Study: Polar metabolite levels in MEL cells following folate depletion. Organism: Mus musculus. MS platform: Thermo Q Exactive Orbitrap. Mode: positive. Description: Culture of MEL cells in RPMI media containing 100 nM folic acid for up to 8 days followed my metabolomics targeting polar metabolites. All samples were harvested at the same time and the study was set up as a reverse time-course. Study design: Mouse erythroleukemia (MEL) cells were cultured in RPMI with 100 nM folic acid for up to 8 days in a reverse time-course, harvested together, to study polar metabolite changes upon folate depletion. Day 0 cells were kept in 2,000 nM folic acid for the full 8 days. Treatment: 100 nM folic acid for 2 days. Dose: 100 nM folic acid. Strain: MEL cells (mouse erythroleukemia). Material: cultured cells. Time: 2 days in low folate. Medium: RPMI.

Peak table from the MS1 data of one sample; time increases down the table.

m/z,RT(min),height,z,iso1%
75.199,19.08,1.2e5,-,-
70.754,19.08,1.2e5,-,-
169.005,19.08,1.1e5,-,-
422.885,19.08,1.1e5,-,-
550.816,19.08,1.0e5,-,-
235.036,19.08,8.4e4,-,-
433.881,19.08,7.8e4,-,-
332.869,19.08,7.6e4,-,-
536.165,19.08,7.3e4,-,-
531.814,19.08,7.3e4,-,-
359.896,19.08,7.1e4,-,-
425.365,19.08,7.0e4,-,-
500.830,19.08,6.8e4,-,-
274.762,19.08,6.3e4,-,-
91.420,19.08,6.1e4,-,-
274.922,19.08,1.5e5,-,-
528.855,19.10,7.4e5,-,-
605.791,19.10,6.0e5,-,-
517.865,19.10,5.6e5,-,-
413.873,19.10,5.5e5,-,-
571.850,19.10,5.3e5,1,44
848.719,19.10,4.8e5,-,-
633.849,19.10,4.8e5,-,-
621.855,19.10,4.3e5,-,-
705.837,19.10,3.8e5,-,-
531.832,19.10,3.3e5,-,-
602.348,19.10,2.7e5,-,-
781.302,19.10,2.4e5,-,-
801.311,19.10,2.1e5,-,-
697.821,19.10,1.9e5,-,-
464.856,19.10,1.6e5,-,-
761.293,19.10,1.5e5,-,-
498.357,19.10,1.3e5,-,-
261.130,19.10,1.3e5,-,-
542.822,19.10,1.2e5,-,-
524.836,19.10,8.5e4,-,-
79.646,19.10,8.0e4,-,-
82.088,19.10,7.9e4,-,-
718.801,19.13,8.2e5,-,-
113.107,19.13,7.7e5,-,-
499.827,19.13,6.8e5,-,-
895.784,19.13,6.7e5,-,-
354.895,19.13,6.1e5,-,-
663.847,19.13,5.6e5,-,-
656.801,19.13,5.5e5,-,-
813.774,19.13,5.3e5,-,-
937.775,19.13,5.3e5,-,-
771.782,19.13,5.0e5,-,-
655.832,19.13,4.9e5,-,-
448.850,19.13,4.2e5,-,-
959.756,19.13,4.2e5,-,-
404.886,19.13,3.9e5,-,-
298.922,19.13,3.1e5,-,-
854.293,19.13,2.8e5,2,56
666.321,19.13,2.7e5,-,-
593.330,19.13,2.6e5,-,-
877.745,19.13,2.5e5,-,-
677.311,19.13,2.5e5,-,-
488.869,19.13,2.3e5,-,-
250.949,19.13,2.2e5,-,-
919.738,19.13,2.1e5,-,-
678.813,19.13,1.8e5,-,-
795.737,19.13,1.6e5,-,-
423.880,19.13,1.6e5,-,-
447.347,19.13,1.5e5,-,-
102.974,19.13,1.4e5,-,-
546.793,19.13,1.4e5,-,-
72.758,19.13,1.3e5,-,-
70.753,19.13,1.0e5,-,-
356.913,19.13,9.4e4,-,-
462.877,19.13,9.4e4,-,-
436.857,19.13,8.0e4,-,-
526.830,19.13,6.7e4,-,-
296.051,19.13,6.7e4,-,-
420.866,19.13,6.5e5,-,-
758.819,19.15,7.8e5,-,-
968.775,19.15,7.7e5,-,-
561.828,19.15,7.3e5,-,-
875.774,19.15,6.8e5,-,-
594.802,19.15,6.6e5,-,-
603.819,19.15,6.6e5,-,-
866.759,19.15,5.0e5,-,-
948.764,19.15,4.5e5,-,-
320.904,19.15,4.4e5,-,-
583.810,19.15,4.4e5,-,-
950.737,19.15,4.3e5,-,-
667.792,19.15,4.2e5,-,-
170.950,19.15,4.1e5,-,-
932.702,19.15,4.0e5,-,-
709.782,19.15,3.9e5,-,-
625.803,19.15,3.9e5,-,-
954.684,19.15,3.7e5,-,-
751.773,19.15,3.6e5,-,-
770.312,19.15,3.6e5,-,-
824.765,19.15,3.4e5,-,-
888.739,19.15,3.3e5,-,-
644.339,19.15,3.3e5,-,-
678.783,19.15,3.1e5,-,-
689.773,19.15,2.8e5,-,-
815.746,19.15,2.7e5,-,-
528.887,19.15,2.7e5,-,-
739.312,19.15,2.7e5,-,-
633.348,19.15,2.6e5,-,-
885.796,19.15,2.5e5,-,-
823.294,19.15,2.5e5,-,-
708.311,19.15,2.4e5,-,-
896.285,19.15,2.3e5,-,-
907.777,19.15,2.3e5,-,-
613.338,19.15,2.3e5,-,-
834.284,19.15,2.2e5,-,-
750.302,19.15,2.2e5,2,97
91.743,19.15,1.9e5,-,-
657.301,19.15,1.8e5,-,-
929.759,19.15,1.8e5,-,-
918.267,19.15,1.6e5,-,-
510.850,19.15,1.6e5,-,-
542.321,19.15,1.4e5,-,-
292.921,19.15,1.3e5,-,-
467.342,19.15,1.3e5,-,-
519.821,19.15,1.0e5,-,-
316.188,19.15,9.6e4,-,-
425.365,19.15,9.0e4,-,-
82.089,19.15,8.5e4,-,-
254.932,19.15,8.3e4,-,-
550.838,19.17,7.7e5,-,-
842.802,19.17,6.5e5,-,-
553.814,19.17,6.1e5,1,56
455.864,19.17,4.8e5,-,-
382.879,19.17,4.4e5,-,-
855.764,19.17,4.4e5,-,-
477.846,19.17,3.5e5,-,-
129.002,19.17,2.5e5,-,-
837.727,19.17,2.1e5,-,-
759.320,19.17,2.0e5,-,-
316.920,19.17,2.0e5,-,-
498.830,19.17,1.5e5,-,-
862.810,19.17,1.5e5,-,-
634.848,19.17,1.5e5,-,-
529.357,19.17,1.4e5,-,-
401.898,19.17,1.2e5,-,-
127.969,19.17,1.1e5,-,-
467.357,19.17,1.1e5,-,-
79.647,19.17,1.1e5,-,-
695.850,19.17,1.1e5,-,-
789.819,19.17,1.0e5,-,-
537.874,19.18,1.3e5,-,-
519.838,19.20,6.4e5,-,-
393.863,19.20,5.8e5,-,-
403.885,19.20,5.8e5,-,-
442.900,19.20,5.5e5,-,-
466.840,19.20,5.1e5,-,-
717.831,19.20,3.6e5,-,-
793.764,19.20,2.9e5,-,-
506.873,19.20,2.6e5,-,-
444.873,19.20,2.4e5,-,-
721.777,19.20,1.6e5,-,-
380.848,19.20,1.6e5,-,-
292.876,19.20,1.2e5,-,-
518.366,19.20,9.8e4,-,-
73.196,19.20,9.7e4,-,-
478.835,19.20,8.0e4,-,-
359.896,19.20,7.9e4,-,-
334.865,19.20,7.5e4,-,-
261.120,19.20,6.5e4,-,-
91.420,19.20,6.0e4,-,-
687.801,19.22,6.4e5,-,-
466.856,19.22,6.0e5,-,-
917.767,19.22,5.5e5,-,-
778.829,19.22,4.3e5,-,-
128.993,19.22,4.3e5,-,-
426.868,19.22,3.4e5,-,-
686.329,19.22,3.2e5,-,-
128.961,19.22,3.1e5,-,-
475.873,19.22,2.8e5,-,-
637.795,19.22,2.7e5,-,-
572.820,19.22,2.7e5,-,-
615.813,19.22,2.7e5,-,-
317.916,19.22,2.3e5,-,-
466.886,19.22,2.0e5,-,-
770.812,19.22,2.0e5,-,-
382.904,19.22,1.8e5,-,-
253.931,19.22,1.8e5,-,-
414.849,19.22,1.5e5,-,-
719.304,19.22,1.5e5,-,-
531.815,19.22,1.3e5,-,-
75.200,19.22,1.2e5,-,-
500.329,19.22,1.1e5,-,-
77.642,19.22,9.8e4,-,-
329.890,19.22,7.1e4,-,-
169.949,19.24,5.6e5,-,-
487.867,19.24,4.3e5,-,-
509.850,19.24,3.9e5,-,-
740.784,19.24,3.5e5,-,-
168.939,19.24,3.1e5,-,-
926.784,19.24,2.8e5,-,-
582.338,19.24,2.8e5,-,-
792.294,19.24,2.3e5,-,-
846.746,19.24,1.9e5,-,-
638.796,19.24,1.8e5,-,-
520.338,19.24,1.8e5,-,-
371.881,19.24,1.6e5,-,-
644.840,19.24,1.5e5,-,-
394.365,19.24,1.4e5,-,-
436.356,19.24,1.4e5,-,-
70.754,19.24,1.1e5,-,-
540.348,19.24,1.0e5,-,-
332.868,19.24,9.4e4,-,-
360.922,19.24,8.4e4,-,-
168.887,19.24,8.0e4,-,-
128.960,19.27,6.1e5,-,-
381.903,19.27,2.9e5,-,-
168.939,19.27,2.6e5,-,-
728.321,19.27,2.6e5,-,-
206.943,19.27,2.5e5,-,-
212.032,19.27,2.5e5,-,-
616.814,19.27,2.0e5,-,-
888.739,19.27,2.0e5,-,-
907.777,19.27,1.8e5,-,-
84.964,19.27,1.7e5,-,-
398.872,19.27,1.5e5,-,-
761.794,19.27,1.4e5,-,-
624.829,19.27,1.3e5,-,-
591.858,19.27,1.2e5,-,-
318.919,19.27,1.1e5,-,-
418.871,19.27,1.0e5,-,-
275.033,19.27,1.0e5,-,-
463.872,19.27,1.0e5,-,-
112.112,19.27,6.9e4,-,-
358.880,19.27,1.6e5,-,-
128.915,19.29,4.4e5,-,-
579.865,19.29,2.9e5,-,-
308.885,19.29,2.4e5,-,-
970.745,19.29,1.8e5,-,-
876.275,19.29,1.7e5,-,-
678.813,19.29,1.5e5,-,-
234.822,19.29,1.3e5,-,-
116.107,19.29,8.3e4,-,-
551.339,19.29,8.2e4,-,-
274.885,19.29,6.8e4,-,-
251.944,19.29,6.0e4,-,-
413.859,19.32,2.8e5,-,-
378.879,19.32,2.8e5,-,-
91.743,19.32,1.7e5,-,-
602.849,19.32,1.3e5,-,-
784.746,19.32,1.2e5,-,-
695.849,19.32,1.2e5,-,-
186.196,19.32,9.4e4,-,-
467.842,19.32,9.0e4,-,-
356.897,19.32,6.2e4,-,-
334.865,19.32,6.0e4,-,-
162.953,19.34,2.1e5,-,-
286.928,19.34,1.9e5,-,-
464.844,19.34,1.1e5,1,50
253.923,19.34,9.4e4,-,-
378.905,19.34,8.3e4,-,-
235.012,19.34,8.0e4,-,-
275.030,19.34,6.7e4,-,-
272.915,19.34,6.4e4,-,-
316.188,19.34,6.7e4,-,-
129.002,19.36,1.9e5,-,-
484.843,19.36,1.7e5,-,-
274.890,19.36,8.8e4,-,-
352.900,19.36,8.7e4,-,-
254.932,19.36,6.7e4,-,-
122.006,19.39,6.6e4,-,-
128.993,19.41,2.7e5,-,-
338.886,19.41,6.9e4,-,-
180.964,19.43,3.1e5,-,-
274.897,19.43,1.0e5,-,-
136.950,19.43,9.4e4,-,-
190.107,19.43,7.5e4,-,-
215.223,19.43,7.1e4,-,-
162.929,19.46,2.4e5,-,-
116.070,19.46,8.4e4,-,-
443.840,19.46,6.3e4,-,-
78.956,19.48,5.1e5,-,-
186.944,19.48,2.8e5,-,-
608.776,19.48,9.0e4,-,-
144.066,19.48,8.0e4,-,-
736.747,19.48,7.1e4,-,-
146.980,19.48,6.8e4,-,-
217.104,19.48,6.2e4,-,-
396.848,19.51,7.4e5,1,5
140.971,19.51,6.0e5,-,-
568.784,19.51,2.7e5,-,-
524.820,19.51,1.8e5,-,-
630.784,19.51,1.6e5,-,-
564.839,19.51,1.4e5,-,-
586.820,19.51,1.3e5,-,-
670.803,19.51,1.2e5,-,-
674.747,19.51,1.1e5,-,-
692.784,19.51,1.1e5,-,-
652.765,19.51,9.4e4,-,-
714.766,19.51,8.3e4,-,-
185.165,19.51,7.7e4,-,-
130.050,19.51,7.3e4,-,-
732.801,19.51,6.7e4,-,-
139.050,19.51,6.4e4,-,-
462.820,19.53,5.0e5,1,7
268.902,19.53,3.0e5,-,-
396.874,19.53,2.7e5,1,7
502.812,19.53,2.5e5,1,4
542.857,19.53,2.4e5,-,-
480.856,19.53,2.4e5,1,4
502.838,19.53,2.2e5,-,-
648.821,19.53,1.3e5,-,-
374.892,19.53,1.0e5,-,-
608.802,19.53,1.0e5,-,-
418.856,19.53,3.9e5,1,3
440.838,19.53,2.9e5,-,-
312.892,19.55,6.5e5,-,-
224.912,19.55,2.9e5,-,-
546.803,19.55,1.3e5,-,-
500.869,19.55,9.9e4,-,-
284.867,19.55,7.3e4,-,-
668.739,19.55,6.0e4,-,-
664.794,19.55,5.9e4,-,-
478.794,19.56,2.5e5,-,-
540.794,19.56,6.7e4,-,-
228.909,19.58,2.1e5,-,-
518.812,19.58,1.1e5,-,-
584.758,19.58,1.1e5,-,-
518.787,19.58,1.1e5,-,-
580.813,19.58,8.5e4,-,-
602.794,19.58,7.2e4,-,-
168.138,19.58,6.4e4,-,-
624.775,19.58,6.2e4,-,-
196.938,19.58,6.1e4,-,-
686.776,19.58,6.0e4,-,-
412.822,19.58,3.6e5,1,3
434.830,19.58,1.8e5,1,4
456.812,19.58,1.5e5,-,-
372.829,19.60,6.3e5,1,5
558.831,19.60,1.8e5,-,-
496.830,19.60,1.3e5,-,-
218.896,19.60,8.8e4,-,-
600.732,19.60,7.3e4,-,-
242.910,19.60,6.2e4,-,-
228.232,19.60,6.1e4,-,-
284.876,19.61,1.2e5,-,-
430.794,19.61,6.0e4,-,-
350.848,19.63,5.8e5,1,5
388.804,19.63,4.9e5,1,2
328.866,19.63,4.8e5,1,4
428.796,19.63,2.5e5,-,-
494.768,19.63,2.4e5,-,-
412.848,19.63,1.9e5,-,-
574.805,19.63,1.8e5,-,-
472.787,19.63,1.4e5,-,-
222.917,19.63,1.4e5,-,-
178.903,19.63,1.3e5,-,-
534.786,19.63,1.1e5,-,-
596.787,19.63,1.0e5,-,-
202.918,19.63,8.2e4,-,-
140.126,19.63,8.0e4,-,-
534.761,19.63,7.4e4,-,-
97.991,19.63,6.5e4,-,-
304.862,19.63,6.4e4,-,-
696.741,19.63,6.3e4,-,-
510.742,19.63,1.9e5,1,3
450.804,19.63,1.8e5,-,-
96.928,19.65,6.5e5,-,-
202.892,19.65,6.5e5,-,-
324.830,19.65,2.5e5,-,-
80.954,19.65,2.5e5,-,-
428.822,19.65,2.2e5,-,-
156.945,19.65,1.8e5,-,-
512.805,19.65,1.2e5,-,-
550.760,19.65,9.5e4,-,-
240.886,19.65,6.5e4,-,-
300.841,19.65,6.4e4,-,-
244.190,19.65,6.1e4,-,-
488.761,19.66,1.3e5,-,-
366.822,19.68,5.4e5,1,6
404.777,19.68,4.5e5,1,2
244.883,19.68,2.4e5,-,-
590.779,19.68,2.3e5,-,-
466.778,19.68,2.2e5,-,-
528.779,19.68,2.2e5,-,-
526.716,19.68,1.8e5,1,13
444.771,19.68,1.7e5,-,-
238.891,19.68,1.6e5,-,-
306.883,19.68,1.5e5,-,-
612.760,19.68,1.1e5,-,-
592.777,19.68,1.0e5,-,-
506.796,19.68,1.0e5,-,-
406.840,19.68,9.8e4,-,-
234.870,19.68,9.0e4,-,-
750.670,19.68,8.5e4,-,-
468.776,19.68,7.8e4,-,-
490.822,19.68,7.2e4,-,-
462.742,19.68,7.0e4,-,-
712.715,19.68,6.8e4,-,-
182.925,19.68,6.1e4,-,-
344.840,19.68,6.1e5,1,5
460.745,19.68,1.4e5,-,-
444.796,19.70,3.8e5,1,8
340.804,19.70,2.7e5,-,-
504.735,19.70,1.8e5,-,-
628.734,19.70,1.6e5,-,-
